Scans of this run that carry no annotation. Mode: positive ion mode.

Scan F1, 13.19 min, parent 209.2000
  113.0831   33
  121.1576   52
  123.1463   20
  135.0989   61
  139.0523   151
  149.0114   661
  151.0911   69
  152.1809   30
  153.0939   61
  163.1107   99
  166.2129   48
  167.0364   487
  173.1899   39
  177.1808   34
  181.1651   89
  189.9021   36
  191.0741   1000

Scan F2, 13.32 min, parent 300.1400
  125.0848   34
  168.0971   38
  199.9704   32
  223.2784   56
  225.0822   40
  226.1197   42
  237.1030   51
  240.2883   80
  241.0145   88
  254.2281   41
  255.3038   32
  257.2545   45
  264.0407   44
  265.2753   43
  277.1703   49
  282.1193   279
  283.0973   1000
  291.9292   43

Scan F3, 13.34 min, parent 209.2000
  113.1459   43
  121.0578   49
  133.1563   23
  139.1218   213
  149.0834   632
  151.1134   77
  153.2012   65
  166.9504   417
  173.1248   52
  177.1089   24
  181.1379   40
  191.0919   1000
  192.0958   30

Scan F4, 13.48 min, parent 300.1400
  155.1269   48
  159.0725   30
  196.1190   30
  221.1900   31
  225.0540   33
  240.2227   100
  241.0171   51
  243.1944   40
  244.0656   34
  247.2753   30
  254.2085   156
  255.2980   51
  256.2655   103
  264.1080   81
  265.0580   47
  268.2917   44
  282.1947   454
  283.1129   1000

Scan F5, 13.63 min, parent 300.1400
  109.1126   20
  179.1406   16
  199.9980   17
  208.1030   11
  212.2670   27
  215.0040   11
  222.1373   12
  223.1883   16
  225.2548   14
  239.1669   14
  240.0248   21
  241.0694   22
  242.1525   21
  254.1578   48
  264.1494   12
  282.0287   114
  283.1242   378
  300.1412   1000

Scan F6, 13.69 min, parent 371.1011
  149.0450   74
  266.9991   740
  268.9780   37
  281.0514   106
  285.0097   1000
  299.0615   58
  339.0386   35
  355.0698   818

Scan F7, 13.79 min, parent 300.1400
  126.0316   33
  167.1109   34
  168.1084   46
  171.1844   98
  172.9608   67
  200.0864   54
  222.9939   87
  225.1175   47
  226.1999   67
  239.9348   109
  242.1360   89
  254.2765   121
  258.1700   34
  259.0272   102
  265.0792   35
  272.0985   84
  282.0863   583
  283.1952   1000

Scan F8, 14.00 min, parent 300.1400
  137.8942   43
  168.1220   68
  172.2234   52
  177.1302   38
  208.2108   40
  210.1101   38
  228.8875   33
  239.9357   44
  241.2544   113
  242.2558   55
  254.2134   73
  257.2279   39
  259.1279   54
  265.1246   65
  272.2925   49
  282.1969   355
  283.1133   1000
  283.7238   37

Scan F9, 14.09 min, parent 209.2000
  59.0657   31
  100.0573   56
  111.1369   30
  125.1476   25
  134.9608   31
  139.0677   229
  149.0036   584
  151.1523   78
  153.1929   67
  163.1264   60
  166.2063   55
  167.0247   425
  173.1627   32
  177.0842   27
  181.2252   29
  182.1623   189
  191.1023   1000

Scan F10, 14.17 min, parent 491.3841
  107.9823   232
  115.9377   208
  131.8976   216
  150.9513   191
  164.9206   688
  214.1286   250
  255.8136   260
  256.8285   238
  313.2087   229
  343.9483   229
  357.1443   365
  371.1628   1000
  372.1736   219
  375.8814   214
  376.8188   215
  462.9861   190
  474.1963   231

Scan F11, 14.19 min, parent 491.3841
  123.0796   90
  270.3370   267
  387.3625   122
  406.0986   125
  407.1093   108
  417.4707   86
  429.1884   134
  431.1209   382
  432.0529   154
  433.1423   474
  445.2971   146
  447.1678   107
  455.3257   319
  463.3112   88
  472.6801   130
  473.3771   1000
  474.2267   511
  482.8753   178

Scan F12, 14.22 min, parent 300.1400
  123.0993   66
  168.1975   52
  173.0971   38
  178.0831   33
  184.1853   30
  207.0528   37
  210.2441   60
  240.1970   219
  241.2938   130
  242.0789   46
  244.1413   82
  245.0722   27
  254.2920   103
  259.0289   62
  264.2556   43
  265.1117   72
  282.1228   721
  283.1710   1000

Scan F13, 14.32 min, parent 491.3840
  101.8582   221
  109.1016   245
  128.9534   210
  138.0310   214
  146.9570   181
  147.8982   198
  153.1009   164
  164.9200   604
  175.9259   213
  194.1257   194
  263.0387   199
  266.7775   238
  322.2822   171
  357.1487   419
  371.1612   1000

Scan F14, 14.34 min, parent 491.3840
  269.1720   96
  270.3194   140
  283.2295   90
  361.1511   124
  371.1237   152
  403.1616   238
  405.8817   86
  406.9896   148
  429.1675   136
  431.1535   495
  433.1240   300
  433.9475   105
  445.4981   88
  455.3324   241
  473.2281   1000
  474.2625   237
  482.7122   220
  483.3648   135

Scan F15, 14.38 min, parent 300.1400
  153.1447   7
  184.0435   12
  214.9038   14
  225.1801   21
  230.2656   10
  240.1569   38
  241.0631   11
  242.0843   18
  242.7575   9
  253.1560   11
  259.0263   10
  259.9459   8
  264.0854   13
  264.9595   24
  272.2083   19
  282.1785   133
  283.2333   309
  300.1388   1000

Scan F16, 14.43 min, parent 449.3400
  110.8602   294
  114.1410   281
  149.0233   1000
  150.0266   1000
  272.9709   322
  335.1489   327
  389.2933   289

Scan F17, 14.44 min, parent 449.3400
  85.0892   291
  99.0720   339
  141.1107   786
  142.1586   499
  289.1659   334
  290.1341   881
  291.2395   824
  308.0494   503
  309.2227   548
  361.3298   238
  364.9608   211
  375.2045   117
  389.2115   562
  391.1443   325
  404.9158   253
  412.7290   162
  431.3882   1000
  432.3801   158

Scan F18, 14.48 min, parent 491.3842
  113.9637   132
  157.8320   162
  164.9199   750
  278.0524   154
  310.0457   173
  328.0472   185
  357.1486   306
  371.1619   1000
  385.7084   169

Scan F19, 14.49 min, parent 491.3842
  270.1805   256
  371.2318   290
  372.1841   125
  373.4076   121
  403.1537   245
  406.0132   143
  406.8588   158
  414.7441   125
  417.2121   166
  431.0474   548
  431.9789   376
  433.1387   409
  446.7426   312
  456.1189   143
  473.1439   1000
  474.1607   578
  475.0799   126
  482.6797   406

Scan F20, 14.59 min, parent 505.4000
  391.2124   153
  417.4232   119
  421.0698   271
  428.0120   99
  445.1233   462
  446.0779   169
  447.0720   533
  459.2928   113
  460.7432   132
  463.2289   120
  469.2068   218
  470.1767   138
  486.5656   148
  487.3086   894
  488.1897   447
  496.8722   896
  497.5096   299
  505.4057   1000

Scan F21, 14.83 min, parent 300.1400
  177.1143   36
  194.1970   64
  202.0902   34
  212.2582   72
  215.0143   34
  225.2586   30
  237.1933   71
  239.2829   53
  240.0365   54
  241.0029   56
  241.9984   100
  254.0610   146
  258.1244   29
  264.2863   86
  265.1435   54
  268.2322   65
  282.2815   347
  283.1164   1000

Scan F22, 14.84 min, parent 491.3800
  95.8701   184
  118.8659   162
  128.9532   296
  133.0869   188
  164.9204   865
  181.2044   171
  211.0972   186
  241.7619   164
  278.7037   172
  357.1469   329
  361.1598   185
  371.1616   1000

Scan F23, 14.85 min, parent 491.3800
  270.2764   213
  403.1857   283
  406.1071   144
  407.0939   159
  430.4821   152
  431.3586   406
  432.1600   116
  433.1411   445
  434.0821   234
  446.3064   108
  447.3671   165
  455.0401   238
  456.1698   184
  472.6569   115
  473.2791   1000
  474.2682   537
  475.1832   113
  483.1313   337

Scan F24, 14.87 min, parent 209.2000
  123.1226   31
  137.1509   25
  139.1801   277
  149.0418   700
  151.0233   62
  152.1997   29
  167.0403   416
  173.1802   37
  177.1710   55
  181.1274   56
  182.2182   299
  191.1566   1000

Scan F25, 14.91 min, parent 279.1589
  149.0233   1000
  279.1577   29

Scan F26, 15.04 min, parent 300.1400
  110.0233   29
  121.1501   52
  126.1048   35
  152.0770   35
  212.2081   50
  226.0502   56
  237.0725   58
  240.0532   121
  241.1018   59
  242.3038   52
  254.2658   189
  257.0245   29
  258.1564   53
  264.2644   35
  265.0404   32
  272.7241   37
  282.2230   476
  283.1596   1000

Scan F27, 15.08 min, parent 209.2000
  109.1412   33
  112.9158   32
  139.1519   177
  148.9644   591
  151.1079   66
  152.1686   39
  153.0725   128
  166.1017   24
  167.0767   436
  173.1896   29
  177.1560   23
  181.1870   30
  182.2315   284
  189.9860   24
  191.0684   1000

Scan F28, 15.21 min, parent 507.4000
  105.0330   157
  173.9509   309
  200.0290   124
  225.0073   357
  238.9850   353
  240.9369   251
  243.0174   295
  253.0405   187
  256.9971   148
  264.9647   176
  268.7675   128
  271.0475   301
  282.9736   499
  343.0184   161
  488.9496   1000
  489.9620   145
  491.9188   145
  504.3758   141

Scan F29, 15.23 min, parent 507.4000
  224.8956   108
  253.2350   186
  329.2870   128
  337.1236   103
  371.2146   94
  377.0929   93
  395.1294   350
  419.2293   157
  422.9337   149
  447.2089   603
  448.3724   462
  449.2712   229
  461.0039   95
  471.3683   159
  489.1959   1000
  490.2601   271
  495.3988   136
  498.8560   153

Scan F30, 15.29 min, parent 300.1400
  175.0939   42
  183.0977   57
  199.1838   53
  231.0831   44
  237.2077   43
  239.9387   123
  240.8255   113
  242.0186   97
  244.2050   39
  249.1767   38
  254.1481   67
  257.9219   37
  259.2011   47
  264.0977   46
  265.0478   66
  274.1368   43
  282.1145   372
  283.2329   1000

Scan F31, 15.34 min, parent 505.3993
  298.9698   143
  315.1417   142
  326.6843   174
  329.0927   202
  380.0333   171
  405.2089   152
  421.1209   181
  443.1902   645
  445.0381   378
  446.2929   408
  447.1301   149
  451.2871   272
  459.3533   159
  463.8008   222
  469.0630   468
  477.4420   142
  488.4185   375
  497.0040   1000

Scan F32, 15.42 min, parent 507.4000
  105.0333   180
  123.0412   154
  173.9507   576
  198.9929   153
  225.0064   275
  238.9855   190
  240.9359   445
  243.0178   467
  253.0383   228
  264.9639   207
  271.0489   323
  282.9728   355
  333.9444   137
  343.0138   316
  371.1602   156
  424.9830   208
  460.9433   273
  488.9495   1000

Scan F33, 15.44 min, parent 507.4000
  225.0078   101
  253.0376   94
  271.1378   96
  349.3243   131
  377.1450   203
  395.1111   432
  419.3040   220
  423.0359   93
  424.9200   95
  433.3771   96
  447.2598   449
  448.5020   445
  449.2771   331
  463.2903   148
  471.2786   196
  489.2625   1000
  490.3443   211
  498.7865   263

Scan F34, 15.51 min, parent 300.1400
  147.1852   64
  168.0468   57
  175.1002   42
  179.0092   32
  200.0004   41
  236.1759   32
  240.1290   67
  241.0547   42
  242.0005   32
  243.0942   102
  245.0622   37
  245.9459   30
  254.2363   51
  258.0063   31
  259.0771   33
  264.1147   39
  282.2787   379
  283.2203   1000

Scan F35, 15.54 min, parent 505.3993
  253.1348   323
  281.1557   200
  315.2274   184
  325.7620   176
  347.2624   256
  364.0961   189
  401.4592   251
  410.9257   190
  420.9615   302
  445.2241   315
  447.2143   957
  449.9593   350
  460.9959   236
  470.5473   211
  487.3535   980
  488.7376   335
  497.0252   1000
  505.3923   582

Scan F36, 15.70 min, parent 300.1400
  153.1389   11
  168.1928   10
  186.1368   11
  195.1870   15
  200.1365   9
  215.0511   19
  236.9385   14
  240.2508   41
  241.0521   26
  255.1695   17
  258.1560   17
  259.1271   22
  264.1947   16
  265.1096   19
  271.1747   12
  282.2523   152
  283.2448   376
  300.1393   1000

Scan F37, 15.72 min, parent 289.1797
  88.1018   69
  114.0982   88
  149.1945   82
  151.1985   69
  165.0995   169
  175.1417   88
  189.1629   119
  193.0790   79
  201.0380   70
  213.2358   110
  229.1447   171
  230.8537   296
  243.1754   147
  247.1058   147
  253.1575   85
  257.1611   546
  271.2375   1000
  272.1491   309

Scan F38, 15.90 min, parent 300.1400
  88.1238   44
  152.1374   42
  160.1159   59
  168.0820   43
  171.1773   47
  200.0095   49
  238.0888   42
  239.9989   104
  241.1846   64
  241.8794   58
  245.0994   95
  251.1799   45
  257.1813   72
  258.2084   44
  264.3114   41
  265.2200   127
  282.1245   459
  283.0824   1000

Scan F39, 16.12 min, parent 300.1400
  111.0995   48
  125.0830   38
  142.0376   47
  172.1045   48
  177.1622   55
  222.2764   86
  226.2543   39
  237.1432   73
  238.1400   118
  240.1759   78
  241.1283   170
  242.1765   155
  243.1447   130
  244.1134   63
  265.1447   85
  282.2602   358
  283.2388   1000
  286.2878   48

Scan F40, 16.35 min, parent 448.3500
  85.0424   125
  86.1078   30
  99.1128   85
  100.1320   28
  141.0818   345
  149.0453   24
  149.9988   24
  289.1020   281
  290.1258   413
  307.1344   60
  308.1661   108
  344.0158   21
  431.2112   73
  432.0728   1000

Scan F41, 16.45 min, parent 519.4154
  311.1967   113
  313.2061   149
  358.2288   121
  387.1651   227
  399.3530   171
  401.3772   121
  415.1434   115
  425.2128   177
  434.1456   107
  435.2482   122
  445.5172   125
  459.1283   381
  461.1346   556
  483.0385   268
  484.0298   189
  501.3324   1000
  502.2358   347
  507.6684   146

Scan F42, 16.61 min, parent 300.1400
  168.1163   81
  184.2034   109
  199.1642   65
  212.2336   183
  214.8849   99
  222.1579   127
  225.2673   86
  226.1933   112
  239.2867   76
  240.1922   161
  254.3202   88
  255.1452   114
  257.0714   82
  259.1536   107
  264.2939   67
  268.3021   66
  282.1076   638
  283.1555   1000

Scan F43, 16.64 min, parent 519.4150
  237.1001   208
  255.0002   154
  311.2896   189
  419.0985   174
  431.0365   167
  433.7934   236
  443.4997   234
  459.1737   702
  460.1297   246
  461.0835   612
  462.0147   252
  473.4516   141
  475.6736   206
  477.3322   340
  483.1525   230
  484.1952   288
  501.3148   1000
  502.2330   822

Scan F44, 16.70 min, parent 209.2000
  100.0731   97
  135.0656   30
  139.0794   243
  149.0157   857
  151.0665   44
  152.1604   49
  153.1088   53
  163.1094   41
  166.1857   53
  167.0181   422
  181.1629   23
  182.1928   345
  191.0712   1000

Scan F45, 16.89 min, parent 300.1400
  136.9906   48
  164.9940   45
  179.1847   59
  215.0957   54
  226.1560   78
  226.9056   52
  240.0354   68
  240.9012   48
  242.0564   51
  243.0267   80
  254.2601   119
  255.2877   48
  258.1125   79
  259.1028   66
  270.0073   56
  282.1936   360
  283.1321   1000
  283.7698   120

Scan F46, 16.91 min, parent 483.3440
  283.2765   5
  329.1504   18
  343.2260   14
  353.1720   6
  399.2708   5
  423.1373   18
  424.1119   5
  425.0996   13
  464.7042   6
  465.3399   30
  466.4349   21
  474.8411   20
  483.3505   1000

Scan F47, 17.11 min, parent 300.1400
  170.0905   51
  183.1449   60
  199.1806   52
  214.9869   105
  225.1973   84
  229.9314   49
  240.0580   93
  241.0374   82
  243.2947   87
  245.1517   113
  255.2857   81
  259.0167   208
  264.1317   64
  265.2858   55
  268.2732   119
  282.1499   676
  283.1377   1000
  283.7589   65

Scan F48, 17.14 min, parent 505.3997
  291.1379   130
  356.9900   127
  385.2399   125
  415.5017   97
  417.3023   193
  421.1722   159
  423.0768   86
  431.2761   144
  442.9989   107
  445.1479   479
  447.1673   270
  461.2069   189
  462.2672   163
  470.8047   136
  486.8947   131
  487.4983   779
  488.4030   354
  496.9955   1000

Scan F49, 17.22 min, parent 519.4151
  137.1572   160
  311.3191   264
  365.2535   159
  403.3658   184
  434.1844   359
  435.2077   234
  443.3930   192
  447.3080   204
  458.9977   719
  460.0805   266
  461.2138   902
  462.1283   149
  475.3626   151
  477.2001   369
  483.1491   227
  501.3163   1000
  502.2737   685
  513.5189   243

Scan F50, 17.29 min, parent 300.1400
  168.1266   80
  190.1743   54
  197.2332   31
  219.1865   30
  223.2580   31
  224.9424   50
  228.1461   29
  239.8743   41
  241.1194   77
  242.2568   39
  245.2697   29
  254.2035   83
  255.2309   37
  264.1393   47
  265.1180   59
  272.2242   38
  282.1083   330
  283.1598   1000

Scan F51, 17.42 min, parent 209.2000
  100.0334   117
  121.1352   60
  135.1399   29
  139.1529   325
  149.0330   894
  151.1836   61
  153.1324   112
  167.1411   544
  181.1238   28
  182.2186   422
  191.0765   1000

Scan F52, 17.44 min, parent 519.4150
  237.2191   94
  254.9167   96
  311.3262   103
  327.3437   121
  329.2011   103
  387.3043   96
  389.3280   109
  403.3438   92
  434.1255   165
  435.0605   186
  459.2458   340
  460.2153   157
  461.1520   352
  483.5314   114
  484.3801   115
  491.4353   102
  501.4170   1000
  502.3683   146

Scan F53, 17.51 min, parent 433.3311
  85.1023   462
  99.0778   210
  127.0772   651
  141.1018   854
  148.9622   220
  275.0645   1000
  289.1017   822
  293.1247   245
  307.1452   215
  320.9112   78
  322.8861   50
  347.9228   36
  348.9047   33
  373.0258   51
  375.1498   61
  389.2154   29
  415.2419   135
  416.3077   137

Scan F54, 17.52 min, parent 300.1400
  123.0857   68
  133.0439   119
  136.0989   48
  138.1642   45
  168.0757   95
  169.1062   43
  200.2166   92
  214.8837   50
  226.1933   49
  241.1011   71
  242.1938   63
  243.1992   88
  253.0864   50
  259.0654   142
  280.1200   45
  282.3393   424
  283.2128   1000
  284.7813   43

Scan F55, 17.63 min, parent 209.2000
  100.0921   121
  113.0776   62
  121.1387   39
  135.0597   60
  139.1808   270
  148.9778   709
  151.0914   40
  152.1267   22
  153.1421   82
  163.1521   62
  167.0398   458
  177.2142   43
  181.1965   37
  182.2152   376
  190.0228   22
  191.1001   1000

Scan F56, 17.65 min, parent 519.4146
  311.2774   185
  327.2076   84
  361.2743   73
  387.3505   156
  393.0624   116
  419.2674   76
  431.3830   74
  434.9227   142
  445.2173   141
  459.1834   440
  460.1440   86
  461.1982   659
  462.0314   130
  473.3903   86
  483.3528   169
  484.2482   94
  501.3692   1000
  502.3690   177

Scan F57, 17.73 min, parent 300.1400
  139.1565   41
  147.1689   39
  168.0647   47
  171.0697   38
  179.1381   37
  192.0793   52
  212.1202   45
  213.0770   58
  215.0385   134
  228.0576   55
  229.9745   65
  241.0079   50
  242.0411   118
  254.1888   95
  259.0380   38
  265.3239   86
  282.1387   590
  283.1530   1000

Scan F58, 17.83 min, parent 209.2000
  83.1184   42
  135.1057   45
  139.1427   245
  149.0323   760
  150.1729   20
  151.1702   56
  163.1379   87
  167.0558   425
  181.1934   27
  182.1997   406
  191.0527   1000
  191.8064   32

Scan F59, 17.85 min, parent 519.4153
  291.2559   151
  311.3564   202
  329.2923   212
  349.1623   158
  387.1808   182
  399.1509   178
  431.1755   181
  434.1035   176
  435.2198   337
  445.0887   151
  457.2578   175
  459.2276   677
  461.1475   589
  462.1371   172
  483.1249   381
  501.3024   1000
  502.2101   289
  510.1123   198

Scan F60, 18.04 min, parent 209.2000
  113.0423   22
  123.0605   23
  135.1404   26
  139.0623   237
  148.9833   734
  151.0213   34
  152.1206   28
  153.0733   92
  154.0334   24
  163.0856   37
  166.9496   520
  177.1915   54
  181.0305   42
  182.1657   336
  191.0229   1000

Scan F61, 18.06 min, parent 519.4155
  237.2586   116
  401.2828   105
  403.3397   142
  431.3408   100
  433.9573   230
  435.0244   233
  443.0429   149
  445.2643   114
  459.1622   569
  460.1677   209
  461.1792   549
  475.4463   130
  477.2821   128
  483.2326   102
  484.3307   184
  501.2968   1000
  502.2732   267
  503.1621   101

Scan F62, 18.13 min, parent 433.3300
  85.1118   386
  99.1026   163
  127.1018   596
  141.1358   778
  149.1024   228
  275.1236   1000
  289.1265   941
  293.2066   225
  307.1876   237
  321.0325   80
  323.0155   77
  345.2385   26
  373.0639   56
  375.1836   60
  389.1460   33
  397.1379   38
  415.3229   139
  416.3127   124

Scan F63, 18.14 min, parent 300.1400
  95.0961   69
  110.0552   39
  133.9203   32
  157.1064   72
  169.0530   41
  210.1756   61
  240.1027   114
  241.1975   112
  242.1722   43
  243.1977   92
  245.2215   44
  254.2755   153
  255.1623   58
  258.0284   58
  259.1827   84
  264.2757   79
  282.1294   353
  283.1882   1000

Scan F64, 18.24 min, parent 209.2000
  100.0965   98
  113.0367   23
  139.1105   280
  149.0133   785
  151.0899   64
  167.0969   465
  176.9901   26
  191.0417   1000

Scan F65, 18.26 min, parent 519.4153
  255.0898   137
  311.2801   144
  399.2610   130
  431.2637   107
  433.8035   232
  434.9246   186
  443.3312   173
  457.2111   114
  459.2918   416
  461.0291   748
  461.9978   160
  474.8914   128
  476.0193   110
  477.1422   111
  484.3317   144
  501.2754   1000
  502.1935   502
  510.9981   133

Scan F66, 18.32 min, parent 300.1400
  169.0728   10
  184.9976   9
  199.2018   11
  214.9913   13
  223.1114   9
  225.1888   30
  237.1264   30
  240.1351   25
  241.1569   10
  242.1812   15
  243.0827   12
  245.1354   32
  254.1394   36
  258.0530   15
  265.0641   28
  282.0947   136
  283.1717   229
  300.1439   1000

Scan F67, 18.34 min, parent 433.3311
  85.1052   434
  99.0842   233
  127.0703   680
  141.1175   753
  148.9771   222
  275.0865   1000
  289.1034   863
  293.1636   240
  307.1429   247
  320.9710   90
  322.9514   78
  345.2707   28
  373.1548   73
  375.1923   38
  389.1769   23
  397.0624   43
  415.2095   147
  416.3497   189

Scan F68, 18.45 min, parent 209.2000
  109.1268   27
  113.1384   35
  127.1371   24
  135.1475   52
  149.0432   800
  151.0692   104
  152.1849   26
  166.9719   510
  177.1947   34
  181.1313   31
  182.2336   514
  190.0008   30
  191.0883   1000

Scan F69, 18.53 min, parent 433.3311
  85.0883   384
  99.0760   170
  127.0752   622
  141.0705   680
  149.0931   203
  275.1335   759
  289.0911   1000
  293.1304   242
  307.2665   204
  320.9315   73
  322.9971   61
  373.0420   83
  375.2234   55
  388.9471   28
  397.1416   28
  415.1961   126
  416.2164   138
  433.3253   136

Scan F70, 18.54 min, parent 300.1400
  153.9696   40
  200.1678   47
  239.0365   70
  240.2712   160
  241.1948   75
  242.2041   75
  244.2264   55
  245.2139   46
  246.2297   37
  254.0804   67
  256.0709   38
  258.1915   68
  258.9381   40
  264.1948   48
  265.1278   54
  270.2048   61
  282.1634   378
  283.1557   1000

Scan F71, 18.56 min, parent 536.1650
  147.0656   165
  149.0448   420
  167.0555   42
  221.0844   131
  223.0638   98
  225.0428   29
  239.0951   33
  281.0512   1000
  299.0616   561
  326.9655   133
  341.0179   159
  344.9763   132
  355.0699   28
  359.0287   88
  415.0367   468
  503.1072   27

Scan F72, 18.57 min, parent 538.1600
  147.0656   252
  149.0448   703
  151.0415   197
  221.0843   171
  223.0655   140
  281.0511   877
  282.0514   405
  283.0483   1000
  299.0613   482
  300.0622   259
  301.0591   548
  328.9635   185
  343.0153   237
  346.9741   173
  361.0264   123
  415.0355   113
  416.0381   124
  417.0344   820

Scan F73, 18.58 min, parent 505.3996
  147.0656   367
  149.0448   1000
  150.0435   89
  151.0414   208
  221.0841   154
  223.0811   113
  281.0509   413
  282.0504   210
  283.0486   503
  299.0622   275
  301.0588   316
  326.9633   86
  328.9641   259
  343.0143   263
  344.9782   99
  346.9743   312
  361.0271   108
  417.0343   532

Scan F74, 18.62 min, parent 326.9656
  89.1270   246
  132.9976   256
  139.0166   165
  177.1072   389
  193.2320   126
  197.1162   126
  215.0384   172
  217.2136   209
  220.9537   292
  223.1589   145
  239.1830   131
  250.9791   337
  253.1039   181
  267.1319   434
  281.2161   207
  283.0665   140
  308.2303   272
  309.2292   1000

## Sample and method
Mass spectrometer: LTQ Velos ETD
Method: LC-MS/MS lipidomics, positive mode
Run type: blank
Dataset: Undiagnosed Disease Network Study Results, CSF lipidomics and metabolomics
